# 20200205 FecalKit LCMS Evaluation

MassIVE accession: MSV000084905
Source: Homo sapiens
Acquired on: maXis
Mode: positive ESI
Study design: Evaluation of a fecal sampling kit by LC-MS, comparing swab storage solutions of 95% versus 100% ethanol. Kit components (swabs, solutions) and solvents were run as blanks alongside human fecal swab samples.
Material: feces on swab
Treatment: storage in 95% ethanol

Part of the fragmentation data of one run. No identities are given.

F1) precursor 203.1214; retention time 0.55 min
{132.0777, 100} | {203.1205, 73} | {157.1110, 43} | {86.0662, 29} | {158.1160, 5}

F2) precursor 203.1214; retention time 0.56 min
{132.0776, 100} | {203.1212, 79} | {157.1115, 37} | {86.0659, 22} | {185.1109, 6}

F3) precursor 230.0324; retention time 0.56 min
{230.0324, 100} | {184.0223, 35} | {126.0285, 13} | {129.0786, 4} | {140.0455, 4} | {114.9951, 4} | {156.0262, 3} | {184.0713, 3} | {185.0768, 3} | {99.9921, 3} | {97.9927, 3} | {185.0262, 3} | {211.0793, 2} | {111.0369, 2} | {213.0613, 2} | {187.1284, 2} | {202.0348, 2} | {166.0115, 2} | {137.0406, 2} | {82.9839, 2} | {215.0256, 2} | {203.0346, 2} | {213.1432, 2} | {98.0682, 2} | {142.9927, 2} | {201.1429, 2} | {210.1290, 2} | {193.0269, 2} | {212.0575, 2} | {155.0499, 2} | {165.0333, 2} | {197.0387, 2} | {84.0498, 1} | {127.9905, 1} | {211.0499, 1} | {85.0405, 1}

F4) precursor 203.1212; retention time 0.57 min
{132.0776, 100} | {203.1208, 82} | {157.1116, 41} | {86.0657, 33} | {133.0800, 7}

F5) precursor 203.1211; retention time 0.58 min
{132.0773, 100} | {203.1209, 74} | {86.0656, 40} | {157.1118, 30} | {133.0830, 5} | {185.1100, 4}

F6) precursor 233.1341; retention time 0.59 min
{233.1338, 100} | {132.0772, 35} | {187.1257, 29} | {146.0039, 29} | {192.0120, 26} | {86.0663, 22} | {215.1211, 14} | {133.0788, 5} | {147.0079, 4} | {186.0192, 4} | {84.0518, 4} | {217.0873, 4} | {136.0508, 3} | {112.0506, 3} | {216.1270, 3} | {84.0124, 3} | {137.0426, 3} | {194.0815, 3} | {120.0550, 3} | {162.0756, 2} | {97.0348, 2} | {101.0480, 2} | {142.1010, 2} | {202.1041, 2} | {211.0380, 2} | {205.0749, 2} | {114.0383, 2} | {205.0184, 2} | {175.0656, 2} | {173.0593, 2} | {110.0428, 2} | {153.0545, 2} | {114.0202, 2} | {186.0799, 2} | {210.0933, 2} | {129.9842, 2}

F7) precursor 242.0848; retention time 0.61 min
{242.0855, 100} | {224.0769, 14} | {197.1111, 4} | {223.1034, 4} | {108.0188, 3} | {130.0215, 3} | {84.0494, 3} | {125.0543, 2} | {225.0262, 2} | {151.0670, 2} | {153.0302, 2} | {179.0872, 2} | {180.0449, 2} | {180.0824, 2} | {167.0117, 2} | {206.0603, 2} | {225.1030, 2} | {198.0591, 2} | {188.0398, 2} | {104.0457, 2} | {151.0356, 2} | {209.0264, 2} | {85.0542, 2} | {139.0344, 2} | {118.9413, 2} | {168.0156, 2} | {240.0518, 2} | {114.0263, 2} | {165.0812, 2} | {192.0070, 2} | {196.2000, 2} | {126.0736, 2} | {132.0087, 2} | {155.0615, 2} | {162.0362, 2} | {127.0131, 1}

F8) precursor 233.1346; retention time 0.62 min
{233.1342, 100} | {132.0764, 40} | {187.1243, 33} | {215.1226, 27} | {146.0035, 21} | {86.0674, 14} | {192.0153, 13} | {216.1049, 6} | {84.0139, 6} | {192.1024, 5} | {214.0564, 4} | {101.0406, 4} | {99.9909, 4} | {188.0707, 4} | {122.0778, 3} | {148.0903, 3} | {224.1176, 3} | {169.1088, 3} | {196.7764, 3} | {174.0909, 3} | {193.0143, 3} | {204.1048, 3} | {177.0290, 3} | {187.0724, 3} | {186.9440, 2} | {121.0033, 2} | {188.1082, 2} | {126.0221, 2} | {138.0405, 2} | {124.0671, 2} | {189.0772, 2} | {209.0583, 2} | {129.0332, 2} | {130.0383, 2} | {192.9304, 2} | {203.1047, 2}

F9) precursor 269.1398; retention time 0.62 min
{269.1385, 100} | {169.0761, 12} | {83.0158, 4} | {156.0602, 3} | {123.0687, 3} | {142.0661, 3} | {267.1245, 3} | {136.0558, 3} | {156.0157, 2} | {129.0850, 2} | {223.1296, 2} | {168.0473, 2} | {251.1222, 2} | {101.0320, 2} | {204.0501, 2} | {238.0278, 2} | {259.1066, 2} | {234.1083, 2} | {251.1370, 2} | {197.0714, 2} | {213.0371, 2} | {251.0884, 2} | {207.0945, 2} | {166.0780, 2} | {182.0024, 2} | {139.0584, 2} | {180.1302, 2} | {215.0235, 2} | {210.0963, 2} | {141.0517, 2} | {150.0552, 2} | {247.0385, 2} | {121.0387, 2} | {160.0638, 2} | {175.0864, 2} | {141.0651, 2}

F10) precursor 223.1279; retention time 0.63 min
{223.1291, 100} | {123.0679, 19} | {120.0539, 11} | {123.0179, 9} | {101.0303, 8} | {84.0494, 7} | {204.0833, 6} | {180.0346, 4} | {125.0464, 4} | {129.0778, 4} | {171.0772, 3} | {178.0294, 3} | {82.0373, 3} | {199.0943, 3} | {207.0892, 3} | {164.0482, 3} | {178.0642, 3} | {204.0612, 3} | {159.0386, 3} | {160.0547, 3} | {186.0604, 3} | {205.0444, 3} | {161.0937, 3} | {171.0175, 3} | {206.0612, 3} | {162.0399, 2} | {183.9076, 2} | {87.0253, 2} | {152.0830, 2} | {111.0188, 2} | {164.0842, 2} | {170.9873, 2} | {178.1035, 2} | {183.0531, 2} | {83.0173, 2} | {87.0705, 2}

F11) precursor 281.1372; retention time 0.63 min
{281.1372, 100} | {136.0515, 28} | {182.0615, 16} | {263.1180, 13} | {183.0655, 12} | {238.0915, 11} | {181.0743, 10} | {173.0571, 10} | {182.0974, 9} | {116.0452, 9} | {130.0265, 9} | {279.1167, 9} | {84.0479, 8} | {120.0520, 8} | {220.0338, 8} | {137.0592, 8} | {265.1309, 8} | {141.0797, 8} | {191.0604, 8} | {264.0219, 8} | {164.0933, 7} | {262.1343, 7} | {124.0646, 7} | {200.0439, 7} | {225.1030, 7} | {108.0524, 6} | {191.0054, 6} | {254.1520, 6} | {145.0545, 6} | {135.0694, 6} | {224.0752, 6} | {267.9615, 6} | {82.9188, 6} | {265.0967, 6} | {134.0389, 6} | {272.0429, 6}

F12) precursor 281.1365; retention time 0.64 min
{136.0512, 100} | {281.1376, 86} | {182.0601, 46} | {137.0560, 15} | {129.0783, 14} | {86.0655, 11} | {235.1315, 11} | {163.0627, 10} | {84.0500, 10} | {134.0689, 10} | {165.0313, 10} | {246.1018, 10} | {263.0980, 10} | {83.0224, 9} | {119.0252, 8} | {120.0593, 8} | {212.1188, 8} | {182.0954, 8} | {203.0851, 8} | {216.1198, 8} | {192.0490, 8} | {263.1269, 8} | {183.0903, 8} | {95.0447, 7} | {114.0329, 7} | {279.0633, 7} | {133.0251, 7} | {199.1129, 7} | {264.1258, 7} | {172.0594, 6} | {251.1349, 6} | {144.0362, 6} | {156.0414, 6} | {194.0992, 6} | {234.1119, 6} | {151.0674, 6}

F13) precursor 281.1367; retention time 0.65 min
{136.0522, 100} | {281.1376, 97} | {182.0619, 43} | {120.0545, 18} | {263.1249, 13} | {165.0322, 10} | {235.1265, 7} | {137.0539, 7} | {183.0657, 6} | {166.0638, 5} | {265.0960, 5} | {164.0497, 5} | {112.0601, 5} | {237.0694, 5} | {237.1104, 5} | {121.0590, 4} | {181.0824, 4} | {233.0395, 4} | {264.0440, 4}

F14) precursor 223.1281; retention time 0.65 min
{223.1291, 100} | {123.0646, 34} | {120.0545, 25} | {101.0317, 9} | {141.9342, 8} | {176.0429, 5} | {207.0962, 5} | {180.0574, 5} | {95.0189, 5} | {108.0181, 4} | {130.9801, 4} | {135.0658, 4} | {125.0456, 4} | {152.0522, 4} | {179.0548, 4} | {130.9976, 4} | {83.0176, 4} | {121.0613, 4} | {206.0610, 4} | {175.0552, 3} | {141.9835, 3} | {148.0634, 3} | {164.0830, 3} | {124.0153, 3} | {212.0668, 3} | {104.0216, 3} | {133.0511, 3} | {181.0718, 3} | {114.0419, 3} | {165.0304, 3} | {178.0276, 3} | {113.9395, 3} | {138.0010, 3} | {129.0339, 3} | {129.0748, 3} | {163.0766, 3}

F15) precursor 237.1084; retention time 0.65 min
{120.0555, 100} | {237.1082, 36} | {192.0475, 32} | {164.0477, 17} | {146.0344, 8} | {121.0582, 8} | {193.0523, 7} | {132.0564, 6} | {192.0946, 6} | {174.0719, 4}

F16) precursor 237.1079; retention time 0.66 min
{120.0550, 100} | {192.0464, 38} | {237.1072, 30} | {164.0484, 25} | {193.0503, 8} | {121.0587, 7} | {220.1234, 6} | {103.0252, 5} | {134.0358, 5} | {192.0873, 5} | {219.0563, 4} | {210.0572, 4}

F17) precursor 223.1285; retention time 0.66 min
{223.1280, 100} | {123.0666, 29} | {120.0541, 17} | {101.0326, 7} | {83.0183, 6} | {136.0523, 5} | {124.0742, 4} | {172.9961, 3} | {179.0513, 3} | {205.9891, 3} | {171.0491, 3} | {137.0838, 3} | {159.0411, 3} | {206.0978, 3} | {110.0358, 2} | {162.9210, 2} | {133.0619, 2} | {149.0547, 2} | {179.0974, 2} | {212.1264, 2} | {162.0671, 2} | {201.0766, 2} | {210.1407, 2} | {121.0578, 2} | {177.0585, 2} | {109.0751, 2} | {205.0500, 2} | {114.0401, 2} | {130.0612, 2} | {171.9911, 2} | {176.1031, 2} | {176.0454, 2} | {116.9849, 2} | {125.0726, 2} | {125.1051, 2} | {181.0488, 2}

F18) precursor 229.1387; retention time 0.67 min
{229.1389, 100} | {182.0956, 16} | {210.0987, 4} | {84.0509, 4} | {147.0602, 4} | {164.0842, 4} | {133.0081, 3} | {183.1290, 3} | {145.9054, 3} | {184.0253, 3} | {122.0374, 3} | {204.9478, 3} | {136.0493, 3} | {101.0325, 3} | {77.0060, 3} | {186.9386, 3} | {117.0622, 3} | {120.0542, 3} | {207.0829, 3} | {183.0985, 3} | {211.0436, 2} | {218.0218, 2} | {87.0740, 2} | {167.0527, 2} | {165.0722, 2} | {165.0293, 2} | {171.0647, 2} | {110.9472, 2} | {185.0682, 2} | {114.0375, 2} | {129.0819, 2} | {188.9623, 2} | {207.1444, 2} | {156.0472, 2} | {166.0891, 2} | {131.9862, 2}

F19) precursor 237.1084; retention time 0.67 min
{120.0545, 100} | {237.1095, 32} | {192.0475, 31} | {121.0577, 10} | {164.0474, 8} | {137.0814, 8} | {132.0576, 5} | {174.0351, 5} | {86.0648, 4} | {181.0375, 4} | {191.1013, 4} | {193.0500, 4} | {190.0972, 4}

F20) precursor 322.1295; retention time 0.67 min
{262.1047, 100} | {322.1263, 82} | {244.0923, 54} | {304.1156, 42} | {216.0956, 25} | {263.1080, 20} | {305.1236, 18} | {286.0971, 15} | {258.1122, 13} | {159.0665, 10} | {244.0423, 10} | {232.0915, 10} | {202.0851, 10} | {268.1176, 9} | {306.1399, 9} | {234.0941, 8} | {172.0591, 8} | {292.1184, 8} | {320.1414, 8} | {285.8141, 7} | {215.0896, 7} | {259.1337, 7} | {263.1481, 7} | {147.0822, 7} | {116.0439, 7} | {127.0110, 6} | {138.0696, 6} | {166.0658, 6} | {259.0659, 6} | {163.0590, 6} | {186.0950, 6} | {226.0780, 6} | {269.1463, 6} | {142.0265, 6} | {115.0626, 6} | {120.9847, 6}

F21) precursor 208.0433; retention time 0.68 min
{162.0335, 100} | {190.0309, 30} | {208.0427, 24} | {144.0205, 12} | {163.0381, 9}

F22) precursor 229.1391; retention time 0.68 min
{229.1387, 100} | {182.0977, 20} | {129.0775, 10} | {133.0058, 7} | {164.0847, 6} | {121.0380, 6} | {93.0420, 5} | {130.0634, 5} | {183.1313, 5} | {190.0297, 4} | {189.1060, 4} | {211.0842, 4} | {134.0204, 3} | {119.0575, 3} | {164.0497, 3} | {156.0124, 3} | {220.0075, 3} | {84.0532, 3} | {114.0398, 3} | {135.0543, 3} | {150.0666, 3} | {86.0679, 3} | {210.0616, 3} | {208.0162, 3} | {84.0754, 3} | {184.1192, 3} | {198.0999, 3} | {197.0811, 2} | {96.0138, 2} | {200.1737, 2} | {144.0818, 2} | {169.0587, 2} | {183.0923, 2} | {192.0498, 2} | {133.0429, 2} | {138.0310, 2}

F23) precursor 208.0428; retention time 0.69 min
{162.0336, 100} | {208.0428, 26} | {190.0310, 23} | {144.0212, 13} | {163.0372, 8}

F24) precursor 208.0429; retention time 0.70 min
{162.0335, 100} | {190.0309, 30} | {208.0431, 23} | {144.0210, 13} | {163.0366, 8}

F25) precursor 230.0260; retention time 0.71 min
{230.0268, 100} | {183.1277, 4} | {84.0498, 4} | {217.9940, 3} | {130.0615, 3} | {86.0675, 3} | {84.9970, 3} | {193.0870, 2} | {129.0756, 2} | {162.0265, 2} | {145.0277, 2} | {214.1170, 2} | {228.0986, 2} | {183.9910, 2} | {111.0157, 1} | {126.0413, 1} | {133.0083, 1} | {205.0807, 1} | {140.0500, 1} | {176.0648, 1} | {83.0563, 1} | {178.0228, 1} | {134.9774, 1} | {184.0699, 1} | {199.9792, 1} | {153.0582, 1} | {168.1124, 1} | {170.0372, 1} | {180.9619, 1} | {130.9799, 1} | {188.0693, 1} | {128.0472, 1} | {215.0856, 1} | {183.0529, 1} | {201.1352, 1} | {118.0572, 1}

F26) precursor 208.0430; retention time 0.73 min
{162.0334, 100} | {190.0310, 29} | {208.0431, 26} | {144.0208, 13} | {163.0365, 8}

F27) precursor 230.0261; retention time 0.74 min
{230.0275, 100} | {86.0659, 11} | {215.0773, 5} | {211.1119, 1} | {118.0609, 1} | {162.0312, 1} | {175.0907, 1} | {199.9831, 1} | {185.1423, 1} | {130.0617, 1} | {193.0828, 1} | {213.1417, 1} | {190.0336, 1} | {216.0792, 1} | {200.0516, 1} | {135.0380, 1} | {182.0394, 1} | {194.0910, 1} | {221.0111, 1} | {117.0506, 1} | {176.0833, 1} | {186.0996, 1} | {220.0418, 1} | {147.9854, 1} | {158.9770, 1} | {171.0914, 1} | {138.0125, 1} | {178.0648, 1} | {214.1457, 1} | {120.0547, 1} | {121.0405, 1} | {205.1004, 1} | {206.9930, 1} | {207.0249, 1} | {169.0289, 1} | {196.9758, 1}

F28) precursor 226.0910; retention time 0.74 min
{226.0911, 100} | {126.0303, 20} | {207.0957, 18} | {162.0318, 16} | {101.0318, 7} | {202.0019, 6} | {127.0129, 5} | {199.9848, 5} | {152.0540, 4} | {208.0904, 4} | {125.0462, 4} | {203.0091, 4} | {217.9931, 4} | {138.0352, 3} | {144.0204, 3} | {210.1028, 3} | {208.0400, 3} | {84.0148, 2} | {200.0469, 2} | {180.0533, 2} | {82.0308, 2} | {140.0813, 2} | {173.0730, 2} | {194.1173, 2} | {209.0676, 2} | {184.9499, 2} | {219.0221, 2} | {109.0156, 2} | {116.0456, 2} | {143.9116, 2} | {159.0792, 2} | {156.0968, 2} | {164.1006, 2} | {185.0148, 2} | {134.0748, 2} | {155.0461, 2}

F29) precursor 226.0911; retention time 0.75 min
{226.0917, 100} | {126.0296, 20} | {207.0929, 16} | {162.0352, 8} | {101.0306, 8} | {208.0822, 7} | {208.0440, 6} | {190.0788, 4} | {201.9978, 3} | {140.0438, 3} | {144.0202, 3} | {102.0337, 3} | {82.0333, 3} | {163.0347, 3} | {107.0330, 2} | {136.0504, 2} | {153.0303, 2} | {190.0332, 2} | {112.0484, 2} | {125.0478, 2} | {95.0583, 2} | {166.0653, 2} | {127.0283, 2} | {140.0618, 2} | {199.9870, 2} | {218.2464, 2} | {209.1214, 2} | {161.0383, 2} | {209.0871, 2} | {131.0184, 2} | {185.9978, 2} | {210.1062, 2} | {184.9941, 2} | {149.0956, 1} | {160.9673, 1} | {179.0277, 1}

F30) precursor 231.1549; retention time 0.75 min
{86.0662, 100} | {231.1567, 37} | {215.0762, 21} | {87.0697, 6} | {185.1478, 5} | {200.0513, 5} | {118.0575, 5} | {162.0310, 4}

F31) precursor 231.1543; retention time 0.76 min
{86.0659, 100} | {231.1540, 39} | {215.0760, 10} | {118.0610, 5}

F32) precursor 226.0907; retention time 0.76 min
{226.0909, 100} | {126.0303, 27} | {207.0935, 14} | {162.0334, 8} | {208.0460, 4} | {127.0126, 4} | {208.0776, 4} | {210.1031, 3} | {135.0388, 3} | {101.0312, 3} | {199.9823, 3} | {134.0380, 3} | {82.0351, 3} | {191.0663, 3} | {140.0830, 2} | {125.0426, 2} | {163.0133, 2} | {127.0443, 2} | {144.0199, 2} | {161.0853, 2} | {165.0945, 2} | {88.0100, 2} | {166.0141, 2} | {222.0171, 2} | {146.0047, 2} | {208.0999, 2} | {163.0625, 2} | {166.0642, 2} | {158.0894, 1} | {101.0513, 1} | {187.1020, 1} | {144.0597, 1} | {199.1228, 1} | {189.0513, 1} | {192.0920, 1} | {194.0891, 1}

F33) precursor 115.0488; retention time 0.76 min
{115.0488, 100} | {97.0367, 41} | {98.0400, 3} | {100.9137, 3}

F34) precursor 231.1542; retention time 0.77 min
{86.0662, 100} | {231.1544, 50} | {184.1117, 7} | {215.0780, 6} | {87.0684, 5}

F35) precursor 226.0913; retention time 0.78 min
{226.0914, 100} | {126.0284, 21} | {207.0942, 11} | {127.0146, 5} | {208.0779, 4} | {82.0330, 3} | {210.1024, 2} | {101.0302, 2} | {203.0039, 2} | {83.0174, 2} | {127.0363, 2} | {163.0197, 2} | {179.1098, 2} | {140.0447, 1} | {189.0823, 1} | {152.0533, 1} | {162.0285, 1} | {165.0285, 1} | {186.9381, 1} | {86.0658, 1} | {139.0353, 1} | {194.8844, 1} | {131.0215, 1} | {176.0101, 1} | {97.0330, 1} | {166.9859, 1} | {216.0699, 1} | {116.0451, 1} | {128.0244, 1} | {138.9784, 1} | {171.0149, 1} | {175.0203, 1} | {137.0428, 1} | {151.0505, 1} | {84.0526, 1} | {95.0187, 1}

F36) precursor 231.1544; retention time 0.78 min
{86.0657, 100} | {231.1547, 44} | {184.1136, 15} | {215.0784, 11} | {166.1016, 6} | {87.0700, 6}

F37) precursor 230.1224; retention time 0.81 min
{230.1220, 100} | {86.0658, 40} | {184.1131, 35} | {166.1011, 16} | {116.0442, 12} | {215.0762, 7} | {185.1160, 4} | {194.1000, 3} | {172.0553, 2} | {167.1057, 2}

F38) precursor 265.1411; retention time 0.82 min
{265.1410, 100} | {165.0804, 23} | {247.0929, 5} | {101.0320, 4} | {263.1295, 4} | {187.0692, 3} | {241.1182, 3} | {81.0365, 3} | {243.1108, 3} | {123.0688, 3} | {167.0541, 3} | {93.0275, 2} | {149.0473, 2} | {199.1629, 2} | {221.0967, 2} | {227.0913, 2} | {249.1075, 2} | {143.1014, 2} | {182.1117, 2} | {190.0280, 2} | {188.0314, 2} | {224.1096, 2} | {124.0379, 2} | {247.0298, 2} | {134.0703, 2} | {144.9453, 2} | {87.0153, 2} | {121.0573, 2} | {86.0632, 2} | {107.0586, 2} | {144.0566, 2} | {149.0871, 2} | {211.0890, 2} | {238.0070, 2} | {245.1067, 2} | {254.1177, 2}

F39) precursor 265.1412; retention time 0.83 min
{265.1411, 100} | {165.0816, 18} | {152.0488, 4} | {166.0825, 4} | {123.0647, 3} | {161.0821, 3} | {220.0901, 3} | {253.0760, 3} | {123.0320, 2} | {263.1250, 2} | {247.0945, 2} | {223.1572, 2} | {223.1088, 2} | {245.0706, 2} | {221.0208, 2} | {229.8407, 2} | {246.0739, 2} | {202.0632, 2} | {227.0947, 2} | {187.0884, 2} | {158.0767, 2} | {98.9459, 2} | {120.0403, 2} | {108.0511, 1} | {249.0663, 1} | {146.0465, 1} | {200.0865, 1} | {218.9198, 1} | {232.0300, 1} | {203.0985, 1} | {211.0384, 1} | {218.0863, 1} | {222.0537, 1} | {150.0347, 1} | {164.0552, 1} | {160.0904, 1}

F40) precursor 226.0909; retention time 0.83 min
{226.0911, 100} | {126.0289, 10} | {127.0166, 5} | {208.0861, 4} | {82.0344, 3} | {190.0646, 3} | {166.0652, 3} | {207.0968, 2} | {86.0677, 2} | {182.1074, 2} | {125.0515, 2} | {139.0704, 2} | {150.9928, 2} | {179.0979, 1} | {179.0659, 1} | {124.0126, 1} | {120.0559, 1} | {207.0706, 1} | {224.0661, 1} | {141.9383, 1} | {158.1093, 1} | {131.0269, 1} | {84.0152, 1} | {140.0168, 1} | {180.0459, 1} | {83.0182, 1} | {164.0865, 1} | {209.0338, 1} | {216.0628, 1} | {217.0946, 1} | {173.0859, 1} | {109.0745, 1} | {159.9497, 1} | {95.0561, 1} | {110.0441, 1} | {149.0208, 1}
